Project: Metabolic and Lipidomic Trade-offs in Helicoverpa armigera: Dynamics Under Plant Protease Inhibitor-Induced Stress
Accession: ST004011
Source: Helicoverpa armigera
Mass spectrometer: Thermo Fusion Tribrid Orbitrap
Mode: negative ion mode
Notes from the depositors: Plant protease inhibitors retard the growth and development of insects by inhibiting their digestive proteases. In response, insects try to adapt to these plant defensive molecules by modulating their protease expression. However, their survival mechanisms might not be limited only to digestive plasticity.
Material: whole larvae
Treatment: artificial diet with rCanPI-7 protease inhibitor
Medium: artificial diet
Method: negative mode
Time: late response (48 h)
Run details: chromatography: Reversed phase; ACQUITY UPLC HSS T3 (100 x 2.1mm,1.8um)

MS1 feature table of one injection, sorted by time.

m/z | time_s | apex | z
811.5143 | 610 | 2.0e4 | -
709.5752 | 610 | 1.7e4 | 1
694.4909 | 610 | 1.7e4 | 1
819.5053 | 610 | 1.6e4 | 1
1101.4833 | 610 | 1.4e4 | -
985.4091 | 610 | 1.4e4 | -
810.5296 | 610 | 1.3e4 | -
887.4921 | 610 | 1.2e4 | -
867.5108 | 610 | 1.1e4 | -
771.4188 | 610 | 1.0e4 | -
609.4287 | 610 | 9.4e3 | -
754.4652 | 611 | 4.2e4 | 1
995.5102 | 611 | 4.1e4 | 1
839.5065 | 611 | 3.5e4 | 1
965.5084 | 611 | 3.2e4 | 1
849.4349 | 611 | 3.0e4 | 1
1063.4977 | 611 | 2.7e4 | 1
751.5164 | 611 | 2.6e4 | 1
880.5336 | 611 | 2.6e4 | 1
742.5042 | 611 | 2.3e4 | -
703.4310 | 611 | 1.7e4 | -
917.4228 | 611 | 1.4e4 | -
677.5006 | 611 | 1.4e4 | -
1169.4704 | 611 | 9.9e3 | -
826.5301 | 613 | 7.3e4 | 1
742.5431 | 613 | 4.0e4 | -
854.5183 | 613 | 3.2e4 | -
768.5196 | 613 | 2.7e4 | 1
757.5376 | 613 | 2.3e4 | -
1033.4961 | 613 | 2.2e4 | 1
594.4734 | 613 | 2.2e4 | -
1017.4538 | 613 | 1.7e4 | 1
894.5163 | 613 | 1.7e4 | -
699.5091 | 613 | 1.6e4 | -
750.5111 | 613 | 1.6e4 | -
1131.4859 | 613 | 1.5e4 | -
907.4942 | 613 | 1.5e4 | -
598.5053 | 613 | 1.4e4 | -
816.5004 | 613 | 1.2e4 | -
446.9063 | 613 | 1.0e4 | -
452.9232 | 615 | 9.3e4 | 1
720.4991 | 615 | 8.5e4 | 1
248.9606 | 615 | 6.8e4 | -
387.1146 | 615 | 6.6e4 | -
520.9108 | 615 | 5.8e4 | -
588.8984 | 615 | 4.1e4 | -
341.1090 | 615 | 2.5e4 | -
799.5337 | 615 | 2.2e4 | -
374.9068 | 615 | 2.2e4 | -
306.9194 | 615 | 2.1e4 | -
510.8818 | 615 | 1.9e4 | -
656.8862 | 615 | 1.9e4 | -
852.5023 | 615 | 1.6e4 | -
764.4999 | 615 | 1.6e4 | -
578.8685 | 615 | 1.5e4 | -
948.5212 | 615 | 1.2e4 | 1
721.5525 | 617 | 8.7e4 | 1
910.5050 | 617 | 7.6e4 | 1
978.4924 | 617 | 4.5e4 | -
782.5350 | 617 | 4.1e4 | -
916.4556 | 617 | 3.0e4 | 1
442.8944 | 617 | 2.7e4 | -
789.5395 | 617 | 2.2e4 | -
984.4430 | 617 | 2.1e4 | -
455.1023 | 617 | 2.1e4 | -
525.4534 | 617 | 2.0e4 | -
925.5173 | 617 | 1.9e4 | -
603.5010 | 617 | 1.2e4 | -
238.9318 | 617 | 1.2e4 | -
325.1846 | 617 | 1.0e4 | -
830.5917 | 617 | 9.8e3 | -
570.4749 | 619 | 9.3e4 | 1
725.4864 | 619 | 8.2e4 | 1
936.5209 | 619 | 7.2e4 | -
582.4746 | 619 | 6.2e4 | 1
542.4354 | 619 | 5.3e4 | -
787.5628 | 619 | 3.9e4 | 1
793.4730 | 619 | 2.8e4 | -
561.4522 | 619 | 9.6e3 | -
613.4613 | 622 | 9.9e4 | 1
848.4682 | 622 | 8.6e4 | 1
553.4667 | 622 | 8.6e4 | 1
942.4719 | 622 | 6.6e4 | 1
796.4687 | 622 | 4.9e4 | -
540.4645 | 622 | 4.2e4 | 1
640.4807 | 622 | 3.9e4 | -
473.4221 | 622 | 2.4e4 | -
624.4944 | 622 | 1.5e4 | -
681.5346 | 622 | 1.3e4 | -
565.4855 | 624 | 4.3e4 | 1
822.4727 | 624 | 2.9e4 | -
744.5094 | 624 | 2.8e4 | -
735.5927 | 624 | 2.1e4 | -
876.5787 | 624 | 1.6e4 | -
439.4165 | 624 | 1.2e4 | -
850.5621 | 625 | 8.6e4 | 1
732.5885 | 625 | 3.4e4 | -
688.5138 | 625 | 2.9e4 | -
595.4599 | 625 | 2.6e4 | -
738.4425 | 625 | 2.5e4 | -
800.5137 | 625 | 1.4e4 | -
738.4309 | 625 | 1.1e4 | -
744.4897 | 625 | 9.6e3 | -
206.8932 | 627 | 2.7e4 | -
206.6444 | 627 | 2.7e4 | -
826.4834 | 629 | 3.3e4 | 1
800.5042 | 629 | 1.7e4 | -
206.6414 | 631 | 8.9e4 | -
766.5410 | 631 | 6.2e4 | -
827.5035 | 631 | 5.7e4 | 1
687.5106 | 631 | 5.4e4 | -
206.8902 | 631 | 3.5e4 | -
856.5730 | 631 | 1.6e4 | -
826.3271 | 631 | 1.5e4 | 3
911.5267 | 631 | 1.4e4 | -
870.5901 | 631 | 1.2e4 | -
207.1401 | 631 | 1.2e4 | -
762.5299 | 631 | 1.2e4 | -
621.4757 | 632 | 4.9e4 | 1
685.4849 | 632 | 3.6e4 | 1
559.4746 | 632 | 1.9e4 | 1
833.6489 | 632 | 1.8e4 | 1
827.4641 | 632 | 1.3e4 | -
941.5436 | 632 | 9.8e3 | -
555.4919 | 632 | 9.6e3 | -
826.4954 | 634 | 6.7e4 | 1
748.5598 | 634 | 6.4e4 | 1
206.7672 | 634 | 4.8e4 | -
825.5603 | 634 | 1.9e4 | -
826.8206 | 634 | 1.6e4 | -
591.5017 | 634 | 1.3e4 | -
826.6923 | 634 | 1.1e4 | -
772.5592 | 636 | 5.5e4 | 1
831.5763 | 636 | 2.5e4 | -
760.5611 | 636 | 2.1e4 | 1
367.3588 | 636 | 1.3e4 | -
617.4799 | 636 | 9.9e3 | -
711.5001 | 638 | 8.2e4 | -
727.5147 | 638 | 5.9e4 | -
623.4923 | 638 | 3.5e4 | 1
910.5237 | 638 | 3.2e4 | -
833.6738 | 638 | 2.7e4 | 1
1173.7648 | 638 | 2.2e4 | 1
826.7042 | 638 | 1.8e4 | -
826.4430 | 638 | 1.6e4 | -
831.5488 | 638 | 1.1e4 | -
648.5193 | 638 | 1.0e4 | -
843.5495 | 639 | 5.0e4 | 1
671.4680 | 639 | 4.5e4 | 1
956.5185 | 639 | 2.0e4 | 1
647.5164 | 639 | 1.4e4 | -
940.5385 | 639 | 1.1e4 | -
894.4990 | 641 | 1.4e4 | -
662.4792 | 641 | 1.3e4 | 1
742.5417 | 641 | 1.2e4 | -
846.5559 | 641 | 9.7e3 | -
978.5147 | 641 | 9.4e3 | -
598.5084 | 643 | 1.0e4 | -
771.5688 | 645 | 5.3e4 | 1
1175.7788 | 645 | 4.6e4 | 1
659.4830 | 645 | 3.1e4 | 1
735.5273 | 645 | 2.1e4 | 1
659.5469 | 645 | 2.1e4 | -
659.4734 | 645 | 1.4e4 | -
888.5698 | 645 | 1.1e4 | -
852.5777 | 647 | 9.0e4 | 1
884.5204 | 647 | 6.6e4 | 1
856.5336 | 647 | 6.6e4 | 1
845.5555 | 647 | 2.3e4 | -
881.5291 | 647 | 2.0e4 | 1
891.5478 | 647 | 1.9e4 | 1
717.4727 | 647 | 1.2e4 | -
863.6994 | 647 | 1.1e4 | 1
508.4745 | 647 | 1.0e4 | -
753.5888 | 647 | 9.6e3 | -
929.5399 | 648 | 8.6e4 | 1
1030.5251 | 648 | 7.7e4 | 1
689.5256 | 648 | 6.8e4 | 1
696.4991 | 648 | 5.8e4 | 1
664.4779 | 648 | 5.1e4 | 1
571.4722 | 648 | 4.5e4 | 1
882.5504 | 648 | 4.4e4 | -
795.4894 | 648 | 4.3e4 | -
697.4838 | 648 | 3.9e4 | 1
647.4896 | 648 | 3.4e4 | -
756.4816 | 648 | 3.3e4 | 1
1098.5124 | 648 | 3.3e4 | 1
794.4980 | 648 | 3.3e4 | -
640.5172 | 648 | 3.1e4 | -
613.4809 | 648 | 3.1e4 | -
769.5130 | 648 | 2.7e4 | 1
623.5276 | 648 | 2.6e4 | 1
815.5108 | 648 | 2.6e4 | -
952.5090 | 648 | 2.5e4 | -
668.4584 | 648 | 2.4e4 | -
648.4914 | 648 | 2.3e4 | -
635.5019 | 648 | 2.2e4 | -
556.4517 | 648 | 2.1e4 | -
735.5681 | 648 | 2.0e4 | 1
752.5247 | 648 | 2.0e4 | -
341.1096 | 648 | 1.8e4 | -
361.1640 | 648 | 1.8e4 | -
616.5173 | 648 | 1.7e4 | -
997.5268 | 648 | 1.6e4 | -
756.5650 | 648 | 1.4e4 | -
911.5399 | 648 | 1.2e4 | -
710.4691 | 648 | 1.1e4 | -
937.5236 | 648 | 1.1e4 | -
572.4912 | 648 | 1.1e4 | -
501.3962 | 648 | 1.1e4 | -
778.5180 | 648 | 1.1e4 | -
790.5012 | 650 | 4.1e4 | 1
765.5788 | 650 | 3.5e4 | 1
849.5514 | 650 | 2.5e4 | -
887.5679 | 650 | 2.3e4 | -
625.4158 | 650 | 1.8e4 | -
623.5109 | 650 | 1.6e4 | -
377.2736 | 650 | 1.6e4 | -
447.3855 | 650 | 1.2e4 | -
615.4770 | 652 | 2.2e4 | -
714.4660 | 654 | 6.6e4 | -
772.4683 | 654 | 5.8e4 | 1
918.4721 | 654 | 4.7e4 | -
760.5159 | 654 | 1.9e4 | -
665.5497 | 654 | 1.5e4 | -
770.5366 | 654 | 1.4e4 | -
715.4810 | 655 | 1.0e5 | -
737.5414 | 655 | 8.1e4 | -
605.5170 | 655 | 6.6e4 | 1
691.5647 | 655 | 4.1e4 | 1
750.5283 | 655 | 3.9e4 | -
708.8742 | 655 | 3.3e4 | -
715.5588 | 655 | 3.2e4 | -
824.5478 | 655 | 3.2e4 | -
622.5067 | 655 | 3.1e4 | -
798.4699 | 655 | 2.7e4 | -
779.5876 | 655 | 2.1e4 | -
698.5166 | 655 | 2.1e4 | -
932.6342 | 655 | 2.0e4 | -
855.5677 | 655 | 1.8e4 | -
721.2267 | 655 | 1.1e4 | -
505.4278 | 655 | 1.0e4 | -
784.5531 | 657 | 2.7e4 | -
740.4584 | 657 | 2.4e4 | -
622.3108 | 657 | 9.9e3 | -
883.5418 | 659 | 4.7e4 | 1
840.5778 | 659 | 2.7e4 | -
734.5813 | 659 | 2.4e4 | -
741.4651 | 659 | 2.1e4 | -
870.4866 | 659 | 1.5e4 | -
805.5267 | 659 | 1.3e4 | -
684.5008 | 659 | 1.0e4 | -
742.5109 | 661 | 5.7e4 | -
844.5327 | 661 | 3.8e4 | 1
824.4871 | 661 | 3.1e4 | 1
875.5686 | 661 | 2.7e4 | 1
798.4857 | 661 | 2.6e4 | -
688.5453 | 661 | 2.3e4 | -
944.4883 | 661 | 2.1e4 | -
810.5669 | 661 | 1.4e4 | -
729.5530 | 663 | 1.7e4 | -
837.5510 | 664 | 3.4e4 | 1
847.5695 | 664 | 1.7e4 | 1
531.4439 | 664 | 9.4e3 | -
803.5192 | 666 | 1.0e5 | 1
800.5539 | 666 | 9.1e4 | -
702.5110 | 666 | 9.0e4 | 1
603.4655 | 666 | 2.4e4 | 1
397.3700 | 666 | 2.2e4 | -
200.8902 | 666 | 2.0e4 | -
932.5234 | 666 | 1.5e4 | -
639.4328 | 668 | 6.4e4 | 1
1182.7104 | 668 | 1.9e4 | -
200.6410 | 670 | 5.2e4 | 2
802.6488 | 670 | 2.1e4 | -
200.6441 | 670 | 2.1e4 | 2
501.4541 | 670 | 1.8e4 | 1
552.5023 | 670 | 1.6e4 | -
564.5022 | 670 | 1.3e4 | 1
963.6300 | 670 | 1.2e4 | -
200.8932 | 670 | 1.1e4 | -
207.1451 | 671 | 6.0e4 | -
803.6076 | 671 | 5.9e4 | -
802.6236 | 671 | 5.2e4 | -
821.5555 | 671 | 4.4e4 | -
203.8554 | 671 | 3.8e4 | -
673.4846 | 671 | 3.4e4 | 1
802.6357 | 671 | 3.0e4 | -
710.5149 | 671 | 2.9e4 | 1
799.5627 | 671 | 2.8e4 | -
828.4964 | 671 | 2.0e4 | -
203.9769 | 671 | 1.9e4 | -
203.9830 | 671 | 1.8e4 | -
207.1481 | 671 | 1.7e4 | -
534.4907 | 671 | 9.8e3 | -
858.5896 | 671 | 9.5e3 | -
825.5834 | 673 | 1.0e5 | -
770.5816 | 673 | 9.3e4 | 1
207.2709 | 673 | 2.7e4 | -
753.5165 | 673 | 2.6e4 | -
207.3940 | 673 | 2.6e4 | -
829.5055 | 673 | 2.3e4 | -
1181.7071 | 673 | 2.3e4 | -
846.5727 | 673 | 1.6e4 | -
958.5392 | 673 | 1.3e4 | -
860.5232 | 675 | 2.2e4 | -
713.5172 | 675 | 1.9e4 | -
934.6510 | 675 | 1.6e4 | -
717.5791 | 675 | 1.4e4 | 1
570.4683 | 675 | 1.4e4 | -
207.3971 | 675 | 1.1e4 | -
672.5003 | 675 | 9.4e3 | 1
750.5882 | 677 | 8.8e4 | 1
828.5224 | 677 | 7.7e4 | 1
852.5787 | 677 | 5.8e4 | -
715.5421 | 677 | 5.4e4 | 1
606.5114 | 677 | 2.5e4 | 1
912.5401 | 677 | 2.4e4 | 1
835.7143 | 677 | 2.3e4 | 1
809.3603 | 677 | 1.5e4 | -
795.8575 | 677 | 1.4e4 | -
582.5218 | 677 | 1.1e4 | -
845.5689 | 679 | 3.4e4 | -
754.5232 | 679 | 1.1e4 | -
788.5930 | 680 | 9.7e4 | -
830.5581 | 680 | 5.0e4 | -
727.5413 | 680 | 3.5e4 | -
830.5326 | 680 | 2.7e4 | -
889.5851 | 680 | 2.4e4 | 1
764.5477 | 680 | 1.8e4 | -
736.5312 | 680 | 1.4e4 | -
674.5162 | 680 | 1.1e4 | -
935.6545 | 680 | 9.4e3 | -
800.5940 | 682 | 8.2e4 | 1
796.5165 | 682 | 5.2e4 | 1
886.5384 | 682 | 4.7e4 | 1
1032.5409 | 682 | 4.1e4 | 1
815.5967 | 682 | 2.0e4 | 1
766.5043 | 682 | 1.9e4 | 1
954.5254 | 682 | 1.4e4 | -
491.3608 | 682 | 1.3e4 | -
642.5339 | 682 | 1.2e4 | -
700.5322 | 684 | 8.3e4 | 1
570.5125 | 684 | 6.3e4 | 1
581.5171 | 684 | 5.7e4 | -
699.4998 | 684 | 5.1e4 | 1
775.5496 | 684 | 4.3e4 | -
675.5481 | 684 | 2.8e4 | 1
690.5097 | 684 | 2.1e4 | 1
779.5969 | 684 | 1.9e4 | -
816.5220 | 684 | 1.8e4 | -
817.5250 | 684 | 1.8e4 | -
1006.5250 | 684 | 1.7e4 | 1
396.3936 | 684 | 1.4e4 | -
439.3804 | 684 | 1.2e4 | -
931.5532 | 684 | 1.1e4 | -
822.5564 | 684 | 1.1e4 | -
1025.2547 | 684 | 1.0e4 | -
922.5811 | 686 | 3.3e4 | 1
716.5598 | 686 | 3.1e4 | -
395.3904 | 686 | 2.6e4 | -
774.5454 | 686 | 2.4e4 | -
799.6011 | 686 | 1.8e4 | -
822.5318 | 686 | 1.4e4 | -
859.5821 | 687 | 9.9e4 | 1
852.5010 | 687 | 8.6e4 | 1
858.5475 | 687 | 2.7e4 | 1
659.4391 | 687 | 2.6e4 | 1
774.4834 | 687 | 1.9e4 | -
781.5661 | 687 | 1.6e4 | -
705.5570 | 687 | 1.4e4 | 1
927.5687 | 687 | 1.1e4 | -
1157.7084 | 687 | 9.6e3 | -
696.4896 | 689 | 2.9e4 | 1
582.4838 | 689 | 2.9e4 | -
724.5693 | 689 | 2.8e4 | 1
536.5066 | 689 | 2.5e4 | 1
650.5012 | 689 | 2.3e4 | -
872.5845 | 689 | 2.2e4 | -
660.5371 | 689 | 1.2e4 | -
664.4193 | 689 | 1.2e4 | -
724.5800 | 689 | 1.1e4 | -
603.5003 | 689 | 9.7e3 | -
599.5017 | 691 | 6.9e4 | 1
909.5584 | 691 | 6.3e4 | 1
692.5105 | 691 | 5.8e4 | 1
860.5053 | 691 | 4.1e4 | 1
818.5334 | 691 | 3.4e4 | 1
641.5125 | 691 | 3.0e4 | 1
823.5205 | 691 | 1.6e4 | -
621.5225 | 691 | 1.6e4 | -
584.4832 | 691 | 1.1e4 | -
763.5547 | 693 | 6.8e4 | 1
790.6073 | 693 | 5.6e4 | -
699.5477 | 693 | 4.5e4 | 1
724.4934 | 693 | 2.5e4 | 1
411.3855 | 693 | 2.4e4 | 1
774.5522 | 693 | 2.2e4 | -
644.5496 | 693 | 1.3e4 | 1
743.5026 | 695 | 9.0e4 | 1
